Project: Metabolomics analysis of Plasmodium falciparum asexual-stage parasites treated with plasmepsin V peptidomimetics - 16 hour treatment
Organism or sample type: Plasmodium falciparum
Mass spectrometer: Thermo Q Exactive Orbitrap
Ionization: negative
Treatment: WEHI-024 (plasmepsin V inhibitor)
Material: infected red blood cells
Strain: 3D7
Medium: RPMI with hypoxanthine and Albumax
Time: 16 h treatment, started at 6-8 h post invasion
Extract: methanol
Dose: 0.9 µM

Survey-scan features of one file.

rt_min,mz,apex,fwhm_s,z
1.72,100.993,6.1e4,11,-
1.72,893.776,4.8e4,22,-
1.74,746.757,7.5e4,6,-
1.74,100.998,6.9e4,10,-
1.75,803.072,6.5e4,17,-
1.75,141.982,5.3e4,18,-
1.75,723.454,4.7e4,13,-
1.77,1001.336,8.5e4,7,-
1.77,100.972,7.8e4,4,-
1.77,122.950,7.7e4,9,-
1.77,860.385,7.5e4,7,-
1.77,236.105,5.4e4,10,-
1.77,951.692,5.0e4,6,-
1.77,820.777,4.9e4,4,-
1.77,547.827,4.7e4,35,-
1.79,188.907,1.2e5,8,-
1.79,303.909,8.6e4,22,-
1.79,122.983,8.5e4,8,-
1.79,100.997,8.4e4,11,-
1.79,1120.631,8.1e4,7,-
1.79,853.759,7.1e4,17,-
1.79,767.749,5.2e4,24,-
1.80,686.280,1.1e5,8,-
1.80,122.958,5.7e4,9,-
1.80,115.076,5.7e4,13,-
1.80,992.692,5.6e4,5,-
1.82,557.294,6.8e4,6,-
1.82,682.128,6.3e4,10,-
1.83,100.973,7.7e4,5,-
1.83,188.954,6.8e4,42,-
1.83,760.098,5.1e4,6,-
1.83,390.379,4.7e4,11,-
1.85,233.155,5.2e4,20,-
1.87,727.780,7.4e4,24,-
1.88,864.733,8.3e4,14,-
1.88,648.119,8.3e4,7,-
1.88,683.773,5.7e4,6,-
1.88,817.401,4.7e4,12,-
1.90,526.837,2.1e5,20,-
1.90,652.817,1.0e5,12,-
